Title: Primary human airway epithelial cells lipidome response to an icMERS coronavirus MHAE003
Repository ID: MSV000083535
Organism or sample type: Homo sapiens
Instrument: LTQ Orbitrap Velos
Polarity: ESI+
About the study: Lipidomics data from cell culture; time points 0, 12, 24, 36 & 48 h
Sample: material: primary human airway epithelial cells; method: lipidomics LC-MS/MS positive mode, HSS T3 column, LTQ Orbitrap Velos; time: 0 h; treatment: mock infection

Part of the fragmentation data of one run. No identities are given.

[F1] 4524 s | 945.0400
(197.221, 21); (237.273, 12); (566.781, 12); (637.443, 14); (677.066, 11); (828.771, 12); (857.149, 14); (860.092, 24); (871.098, 16); (885.187, 55); (886.344, 32); (887.179, 32); (900.279, 21); (902.333, 18); (909.407, 43); (910.314, 37); (913.408, 11); (926.166, 50); (926.771, 67); (927.586, 663); (928.301, 999); (929.153, 13).

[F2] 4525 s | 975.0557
(792.129, 11); (912.246, 12); (914.930, 16); (916.035, 37); (916.917, 22); (922.391, 34); (940.306, 41); (945.830, 10); (957.079, 110); (958.295, 999); (959.326, 19).

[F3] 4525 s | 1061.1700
(94.894, 72); (123.122, 71); (123.131, 83); (147.998, 80); (166.925, 68); (184.073, 999); (185.077, 118); (188.117, 82); (193.857, 81); (333.724, 70); (408.011, 87); (490.121, 75); (728.331, 72); (812.225, 89); (832.283, 76).

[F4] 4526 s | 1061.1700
(703.848, 12); (960.984, 13); (1001.199, 19); (1003.367, 20); (1005.917, 16); (1006.518, 12); (1012.434, 19); (1019.898, 11); (1025.463, 65); (1026.490, 87); (1043.389, 999); (1044.428, 43); (1045.345, 13).

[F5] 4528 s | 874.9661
(562.885, 54); (575.840, 149); (577.866, 78); (590.937, 68); (603.791, 97); (618.887, 67); (619.953, 55); (689.949, 336); (816.928, 116); (839.423, 53); (840.026, 55); (856.562, 86); (857.273, 626); (858.227, 999).

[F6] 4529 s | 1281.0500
(493.332, 97); (693.827, 138); (694.948, 999); (695.920, 142); (898.942, 167); (966.547, 98); (984.505, 128); (1015.463, 110); (1028.497, 202); (1029.196, 207); (1068.814, 115); (1093.887, 97); (1098.933, 115); (1196.287, 99); (1220.688, 93); (1221.660, 115); (1239.275, 218); (1250.079, 146); (1251.172, 157); (1262.647, 546); (1263.659, 937); (1264.454, 138).

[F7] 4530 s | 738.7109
(353.298, 135); (396.874, 92); (496.746, 111); (551.853, 84); (577.076, 105); (577.677, 86); (607.842, 316); (621.799, 158); (626.866, 159); (658.893, 116); (666.698, 95); (678.833, 655); (679.755, 90); (680.694, 218); (694.855, 100); (695.794, 348); (696.792, 105); (702.702, 131); (703.860, 416); (720.758, 999); (721.750, 516); (723.180, 87).

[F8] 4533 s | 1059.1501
(438.663, 52); (564.072, 61); (634.749, 56); (655.709, 88); (691.271, 54); (743.957, 53); (974.204, 57); (975.160, 75); (984.123, 56); (985.441, 121); (988.144, 89); (999.110, 59); (1000.098, 74); (1001.199, 101); (1004.246, 102); (1006.451, 292); (1023.269, 95); (1024.499, 769); (1025.281, 59); (1041.353, 999); (1042.457, 791); (1049.900, 64).

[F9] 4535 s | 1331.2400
(381.690, 27); (461.727, 46); (543.666, 39); (545.740, 33); (666.015, 41); (679.965, 30); (735.889, 31); (818.125, 32); (884.243, 26); (886.223, 47); (892.216, 28); (918.234, 31); (954.312, 41); (960.305, 28); (1022.318, 71); (1090.263, 35); (1158.417, 49); (1164.491, 50); (1232.634, 32); (1313.174, 49); (1314.580, 999); (1315.343, 65).

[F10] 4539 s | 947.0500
(253.124, 18); (521.020, 18); (592.016, 22); (592.889, 19); (651.031, 14); (730.038, 14); (801.528, 15); (823.217, 15); (854.486, 14); (861.766, 17); (872.893, 15); (885.541, 21); (887.105, 59); (887.993, 41); (888.901, 67); (908.157, 13); (916.929, 17); (928.473, 131); (929.511, 430); (930.258, 999); (938.694, 15); (944.494, 15).

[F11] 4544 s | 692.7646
(329.099, 161); (538.807, 93); (675.011, 999); (676.003, 703).

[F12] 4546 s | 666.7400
(352.394, 251); (353.397, 334); (354.400, 48); (356.388, 33); (357.392, 39); (647.726, 240); (648.730, 77); (666.740, 999).

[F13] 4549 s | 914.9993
(682.122, 177); (855.195, 557); (857.031, 121); (880.261, 172); (896.374, 137); (897.256, 881); (898.349, 999).

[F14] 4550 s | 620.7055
(602.858, 999).

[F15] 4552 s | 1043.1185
(538.686, 52); (613.814, 18); (790.782, 29); (805.034, 21); (819.320, 20); (896.288, 19); (906.399, 20); (937.444, 21); (951.499, 20); (969.396, 95); (980.352, 26); (981.244, 25); (982.286, 31); (983.383, 38); (984.828, 28); (990.505, 111); (997.391, 28); (1007.471, 132); (1008.385, 999); (1020.383, 17); (1025.339, 397); (1026.362, 444).

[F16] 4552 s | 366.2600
(95.085, 772); (97.101, 989); (109.101, 629); (114.971, 461); (131.169, 466); (169.022, 472); (182.880, 462); (225.860, 505); (238.791, 467); (266.284, 556); (268.300, 999); (284.296, 630); (306.786, 553); (348.211, 753); (348.315, 524); (348.347, 414).

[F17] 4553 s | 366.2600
(109.136, 50); (242.173, 22); (246.991, 26); (253.290, 33); (261.098, 23); (284.347, 37); (289.332, 35); (290.116, 25); (291.183, 42); (292.269, 76); (294.364, 60); (306.293, 243); (307.284, 65); (308.355, 211); (309.314, 120); (310.283, 71); (322.385, 83); (323.291, 22); (324.373, 111); (339.396, 19); (347.778, 118); (348.403, 999).

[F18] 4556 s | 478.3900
(102.128, 136); (103.131, 31); (106.914, 19); (109.101, 13); (167.996, 13); (232.046, 12); (258.227, 13); (263.901, 35); (304.904, 135); (322.915, 321); (337.273, 39); (359.842, 60); (360.839, 322); (394.844, 22); (418.855, 368); (419.852, 999); (436.856, 26); (437.859, 23); (459.053, 13).

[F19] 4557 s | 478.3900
(184.064, 94); (357.342, 76); (360.062, 116); (361.137, 294); (364.401, 101); (375.270, 78); (402.476, 82); (415.409, 195); (417.665, 101); (418.405, 456); (419.254, 544); (420.266, 786); (421.461, 141); (433.655, 144); (435.227, 271); (436.997, 215); (442.713, 207); (443.457, 231); (459.985, 607); (461.490, 999); (462.431, 104); (470.146, 127).

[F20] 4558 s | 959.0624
(111.117, 40); (121.029, 35); (140.143, 76); (169.171, 40); (218.932, 32); (260.836, 31); (300.324, 82); (312.191, 41); (356.393, 44); (362.201, 31); (363.719, 41); (412.415, 37); (424.114, 34); (473.960, 31); (559.986, 31); (564.010, 32); (610.240, 31); (650.720, 70); (783.552, 39); (896.550, 33); (915.960, 32); (959.054, 999).

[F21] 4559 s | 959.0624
(211.257, 30); (594.954, 25); (647.026, 29); (650.987, 38); (805.341, 24); (813.994, 29); (845.223, 45); (871.353, 21); (898.447, 40); (899.400, 129); (900.364, 31); (901.431, 43); (914.229, 24); (915.249, 33); (917.998, 28); (922.719, 32); (924.377, 101); (930.893, 25); (940.655, 186); (941.600, 622); (942.306, 999); (943.078, 25).

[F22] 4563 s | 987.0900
(97.101, 49); (105.974, 33); (109.101, 43); (111.117, 95); (233.826, 34); (243.147, 41); (246.012, 38); (300.327, 66); (301.761, 36); (423.201, 34); (448.004, 32); (453.727, 32); (471.176, 40); (523.265, 35); (576.438, 32); (637.713, 37); (666.177, 37); (675.900, 34); (722.021, 42); (777.868, 41); (899.482, 35); (987.085, 999).

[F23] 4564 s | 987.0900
(323.266, 19); (663.175, 17); (688.049, 37); (703.952, 15); (730.810, 19); (777.200, 19); (902.083, 32); (903.173, 14); (916.429, 18); (926.344, 22); (927.245, 66); (928.631, 49); (929.817, 24); (937.491, 17); (944.307, 21); (945.325, 17); (951.259, 35); (952.436, 32); (954.712, 20); (965.535, 14); (969.219, 561); (970.272, 999).

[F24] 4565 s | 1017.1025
(513.058, 14); (622.709, 15); (677.932, 19); (717.873, 19); (772.118, 20); (788.007, 14); (843.130, 15); (906.935, 13); (932.264, 18); (933.019, 14); (934.231, 32); (936.663, 19); (954.381, 14); (957.095, 19); (958.140, 14); (964.333, 14); (971.339, 32); (973.774, 14); (991.435, 13); (999.313, 124); (1000.370, 999); (1001.080, 14).

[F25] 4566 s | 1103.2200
(626.469, 134); (741.306, 184); (782.780, 111); (783.775, 101); (851.707, 187); (878.821, 126); (920.174, 108); (926.241, 124); (932.903, 182); (942.029, 120); (949.316, 199); (971.242, 165); (1027.639, 174); (1039.741, 175); (1041.407, 156); (1043.307, 341); (1044.000, 123); (1055.159, 121); (1071.505, 115); (1085.532, 999); (1086.906, 329); (1095.090, 130).

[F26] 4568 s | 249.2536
(118.192, 328); (132.172, 999); (132.796, 115); (192.164, 19); (231.334, 23).

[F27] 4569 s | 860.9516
(184.074, 7); (272.295, 7); (282.316, 27); (296.331, 60); (300.326, 247); (324.362, 6); (328.358, 20); (338.378, 16); (352.394, 32); (356.389, 139); (842.942, 43); (860.952, 999).

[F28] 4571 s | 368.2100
(123.161, 147); (133.054, 144); (139.911, 83); (199.947, 76); (239.274, 63); (255.184, 125); (282.284, 187); (295.369, 235); (306.359, 117); (309.364, 163); (310.295, 258); (312.340, 151); (314.385, 84); (322.352, 260); (324.313, 85); (326.396, 140); (327.267, 94); (331.818, 104); (333.060, 94); (333.690, 133); (351.382, 999).

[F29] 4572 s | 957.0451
(507.439, 32); (607.001, 37); (686.700, 27); (687.942, 27); (691.047, 26); (841.655, 26); (859.464, 44); (873.203, 31); (896.608, 57); (897.644, 57); (900.311, 25); (910.200, 40); (912.110, 33); (915.330, 34); (921.472, 89); (922.351, 176); (923.304, 29); (927.435, 30); (938.716, 160); (939.333, 450); (940.308, 999); (941.544, 64).

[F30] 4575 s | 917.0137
(356.751, 30); (517.618, 20); (592.872, 33); (619.800, 27); (702.648, 22); (829.316, 25); (829.967, 114); (831.054, 39); (831.973, 26); (839.083, 27); (840.741, 27); (856.044, 40); (857.071, 70); (857.998, 36); (858.889, 85); (871.235, 64); (872.312, 28); (881.837, 57); (887.311, 37); (898.394, 139); (899.406, 407); (900.298, 999).

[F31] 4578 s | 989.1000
(225.260, 30); (588.659, 22); (606.829, 25); (705.050, 24); (732.624, 29); (864.119, 22); (887.916, 21); (926.312, 31); (927.321, 30); (928.218, 21); (929.267, 51); (931.009, 42); (933.166, 20); (935.130, 28); (943.302, 23); (945.296, 25); (947.036, 22); (952.942, 51); (954.118, 77); (970.028, 60); (971.331, 464); (972.319, 999).

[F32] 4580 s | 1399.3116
(520.655, 46); (543.724, 50); (668.844, 41); (682.948, 50); (719.997, 66); (805.093, 46); (806.306, 48); (961.313, 51); (1008.325, 60); (1022.064, 43); (1044.661, 47); (1055.353, 62); (1102.998, 45); (1111.100, 43); (1165.413, 52); (1198.961, 56); (1200.587, 52); (1233.527, 41); (1300.686, 50); (1359.374, 47); (1382.917, 127); (1383.661, 999).

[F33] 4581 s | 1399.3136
(339.286, 33); (393.009, 35); (435.813, 33); (503.548, 65); (599.800, 38); (617.791, 49); (668.294, 50); (694.052, 52); (756.085, 57); (764.011, 46); (824.128, 35); (824.784, 87); (835.918, 34); (906.217, 73); (917.913, 71); (1022.390, 43); (1090.297, 39); (1110.652, 64); (1300.466, 48); (1380.967, 36); (1382.756, 999); (1383.951, 65).

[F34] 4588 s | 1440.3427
(585.952, 240); (889.517, 324); (1003.106, 381); (1186.021, 229); (1188.146, 214); (1191.641, 190); (1291.904, 195); (1323.245, 298); (1334.974, 200); (1336.425, 205); (1355.184, 219); (1356.156, 290); (1366.640, 436); (1379.815, 294); (1380.846, 450); (1381.487, 260); (1387.618, 217); (1395.808, 245); (1421.724, 631); (1422.325, 190); (1422.941, 999); (1431.936, 226).

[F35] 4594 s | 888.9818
(268.300, 8); (272.295, 37); (282.316, 14); (296.331, 32); (300.326, 121); (310.347, 12); (324.362, 28); (328.358, 114); (338.378, 25); (352.394, 45); (356.389, 182); (870.973, 48); (888.983, 999).

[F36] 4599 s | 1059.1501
(501.465, 13); (843.005, 10); (846.568, 11); (876.780, 11); (998.751, 17); (999.911, 24); (1000.761, 16); (1001.373, 12); (1006.450, 25); (1023.432, 13); (1024.469, 37); (1027.823, 10); (1040.559, 11); (1041.476, 92); (1042.394, 999); (1043.286, 32); (1044.035, 22); (1045.196, 19).

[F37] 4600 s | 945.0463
(95.084, 31); (97.102, 49); (111.117, 43); (191.001, 32); (193.232, 32); (195.042, 29); (216.148, 31); (222.211, 31); (225.928, 34); (417.898, 29); (460.959, 36); (468.662, 38); (523.860, 34); (786.544, 31); (860.835, 34); (945.043, 999).

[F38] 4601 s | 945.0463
(622.039, 15); (782.862, 44); (858.071, 19); (858.755, 14); (859.864, 16); (860.816, 12); (871.938, 13); (884.929, 39); (885.917, 28); (886.868, 50); (887.971, 18); (899.384, 16); (901.020, 27); (902.110, 19); (903.246, 15); (908.205, 14); (910.000, 16); (913.388, 14); (915.134, 12); (927.089, 315); (928.208, 999); (928.964, 22).

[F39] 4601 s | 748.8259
(111.116, 13); (120.966, 30); (123.116, 12); (184.073, 514); (185.077, 43); (282.316, 58); (300.326, 999); (321.250, 12); (324.363, 35); (328.357, 59); (338.378, 452); (352.392, 25); (356.386, 19); (408.454, 13); (436.484, 15); (458.829, 13); (492.547, 25); (618.692, 18); (660.737, 28); (672.193, 12); (730.809, 23); (748.835, 154).

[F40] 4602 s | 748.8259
(301.680, 282); (366.657, 106); (408.706, 109); (426.726, 128); (492.796, 199); (494.834, 187); (576.907, 236); (578.864, 109); (594.965, 287); (606.075, 103); (607.657, 454); (618.914, 111); (661.084, 368); (664.710, 119); (688.738, 110); (689.928, 189); (690.837, 151); (704.959, 153); (705.763, 398); (706.776, 161); (730.950, 999); (731.995, 830).

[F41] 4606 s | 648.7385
(340.394, 7); (648.737, 999).

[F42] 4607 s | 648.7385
(630.790, 999); (631.693, 608).

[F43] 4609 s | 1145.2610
(570.908, 120); (685.024, 112); (696.037, 131); (797.984, 166); (862.122, 108); (886.971, 187); (894.036, 177); (970.851, 105); (979.854, 128); (984.298, 141); (993.364, 132); (1005.361, 111); (1035.384, 103); (1043.491, 156); (1056.705, 112); (1060.711, 262); (1085.840, 583); (1087.198, 344); (1090.349, 147); (1127.476, 999); (1128.462, 405); (1136.386, 216).

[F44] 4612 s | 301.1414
(162.203, 42); (169.189, 26); (171.158, 36); (199.190, 50); (200.237, 71); (201.259, 33); (213.229, 51); (215.251, 99); (217.195, 51); (223.261, 49); (226.208, 73); (239.263, 62); (244.265, 233); (259.320, 91); (265.289, 56); (266.234, 24); (267.232, 48); (274.766, 61); (283.337, 999); (284.327, 288).

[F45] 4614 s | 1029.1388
(101.076, 62); (135.934, 51); (180.871, 53); (184.073, 414); (203.073, 58); (357.302, 63); (377.259, 70); (405.341, 62); (457.378, 48); (771.419, 56); (892.429, 60); (940.123, 64); (1011.132, 74); (1029.134, 999).

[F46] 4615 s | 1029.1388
(503.926, 100); (530.281, 61); (531.595, 64); (687.856, 74); (697.709, 72); (869.816, 94); (911.166, 60); (942.174, 113); (943.891, 74); (951.465, 74); (953.395, 78); (969.185, 167); (970.088, 268); (973.276, 92); (979.592, 93); (987.427, 98); (993.578, 72); (999.365, 122); (1010.441, 73); (1011.454, 994); (1012.404, 999); (1014.438, 86).

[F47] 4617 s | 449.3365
(149.184, 68); (179.109, 62); (225.182, 77); (277.252, 94); (291.316, 211); (295.279, 76); (319.357, 82); (345.276, 72); (364.385, 64); (373.654, 75); (375.686, 149); (387.457, 72); (389.308, 999); (390.368, 358); (391.433, 567); (393.443, 159); (404.799, 92); (405.497, 168); (407.464, 373); (419.652, 75); (432.512, 744); (433.350, 387).

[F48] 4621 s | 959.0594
(632.921, 38); (647.026, 82); (647.954, 63); (730.205, 30); (802.141, 31); (845.401, 33); (873.275, 37); (874.826, 48); (899.112, 57); (899.836, 29); (900.896, 78); (905.165, 29); (906.348, 30); (913.322, 37); (916.317, 28); (924.183, 65); (941.293, 570); (942.255, 999).

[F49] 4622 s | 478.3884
(294.686, 47); (309.380, 37); (371.406, 35); (373.408, 36); (377.701, 33); (391.384, 46); (393.451, 73); (405.462, 78); (406.465, 56); (415.453, 78); (418.323, 167); (419.399, 177); (420.455, 109); (421.392, 75); (432.922, 43); (433.685, 81); (435.472, 79); (436.464, 73); (445.538, 33); (460.531, 999); (461.462, 429); (469.673, 73).

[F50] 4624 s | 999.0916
(171.149, 28); (184.072, 51); (190.235, 19); (200.928, 23); (226.753, 20); (236.125, 24); (241.866, 21); (283.019, 20); (419.983, 18); (468.335, 20); (616.869, 21); (707.683, 21); (724.484, 23); (767.405, 22); (806.559, 22); (870.598, 23); (878.580, 21); (955.626, 20); (981.074, 25); (999.094, 999).

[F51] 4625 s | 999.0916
(457.906, 56); (520.788, 71); (535.758, 56); (643.646, 76); (651.774, 62); (663.842, 70); (754.011, 92); (836.926, 112); (837.729, 74); (897.541, 79); (914.000, 129); (928.993, 73); (938.446, 83); (939.278, 130); (940.086, 168); (943.217, 66); (954.697, 69); (957.278, 119); (963.395, 196); (964.327, 155); (981.294, 999); (982.297, 683).

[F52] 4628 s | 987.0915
(97.101, 39); (153.821, 15); (162.884, 18); (169.159, 17); (171.009, 18); (171.042, 18); (233.005, 17); (383.831, 20); (465.298, 19); (585.133, 16); (630.688, 18); (646.738, 19); (674.755, 47); (780.313, 20); (875.624, 18); (948.390, 19); (969.100, 32); (981.056, 19); (987.092, 999).

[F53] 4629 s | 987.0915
(631.925, 17); (782.854, 24); (789.151, 20); (789.920, 18); (824.455, 27); (867.188, 19); (885.133, 27); (897.563, 28); (901.935, 31); (914.077, 19); (922.134, 19); (924.638, 21); (927.150, 78); (928.117, 54); (928.936, 52); (929.688, 47); (941.129, 19); (942.189, 26); (943.025, 19); (968.496, 147); (969.363, 438); (970.360, 999).

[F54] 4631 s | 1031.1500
(170.865, 60); (184.073, 999); (261.004, 60); (320.721, 63); (396.831, 71); (507.788, 53); (523.580, 58); (530.807, 58); (592.990, 62); (598.489, 61); (705.911, 58); (994.128, 61).

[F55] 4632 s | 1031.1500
(769.595, 111); (795.186, 72); (796.025, 69); (862.049, 77); (901.718, 106); (906.539, 115); (911.049, 66); (918.902, 70); (929.422, 121); (932.995, 76); (946.026, 95); (947.063, 102); (950.534, 79); (971.240, 253); (972.061, 159); (973.978, 100); (987.537, 130); (995.048, 77); (996.377, 72); (1001.665, 92); (1013.107, 591); (1014.210, 999).

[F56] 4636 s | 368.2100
(113.041, 112); (186.031, 147); (205.252, 118); (218.278, 117); (237.135, 255); (242.298, 94); (268.259, 155); (280.704, 237); (282.307, 198); (283.279, 213); (295.323, 172); (300.363, 93); (309.360, 433); (325.699, 377); (332.351, 999); (349.652, 584).

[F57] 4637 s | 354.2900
(103.141, 999); (175.198, 815); (294.336, 36); (295.342, 22); (296.272, 23); (308.378, 16); (324.404, 10); (335.827, 42); (337.408, 380).

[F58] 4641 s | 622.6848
(562.333, 229); (563.196, 120); (564.495, 59); (578.475, 45); (604.872, 999); (605.865, 131).

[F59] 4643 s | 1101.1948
(789.065, 24); (829.743, 11); (845.129, 13); (896.999, 10); (918.246, 11); (978.143, 12); (1016.442, 25); (1041.033, 29); (1042.156, 49); (1043.770, 11); (1048.562, 39); (1056.997, 11); (1065.884, 52); (1066.608, 35); (1068.930, 10); (1083.130, 56); (1084.526, 999); (1085.327, 35).

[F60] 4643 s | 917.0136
(97.101, 13); (282.315, 55); (296.331, 147); (300.326, 525); (324.361, 16); (328.357, 37); (338.378, 163); (352.393, 305); (356.388, 999); (829.573, 13); (899.002, 154); (917.014, 772).

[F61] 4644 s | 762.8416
(100.112, 12); (125.000, 26); (184.073, 999); (185.077, 183); (186.077, 69); (338.378, 32); (356.389, 851); (762.846, 157).

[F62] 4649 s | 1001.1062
(100.879, 49); (102.940, 61); (131.843, 56); (184.073, 285); (243.981, 57); (299.671, 68); (431.902, 56); (503.430, 48); (532.030, 63); (628.132, 73); (908.645, 64); (954.875, 57); (1001.102, 999).

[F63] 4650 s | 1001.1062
(504.857, 96); (706.056, 101); (716.735, 113); (803.570, 175); (818.032, 168); (839.807, 104); (852.985, 96); (868.943, 94); (882.183, 121); (911.864, 144); (916.926, 117); (940.099, 130); (941.312, 341); (942.042, 240); (942.784, 122); (943.776, 111); (958.277, 132); (959.247, 100); (965.232, 191); (969.274, 102); (983.242, 999); (984.371, 749).
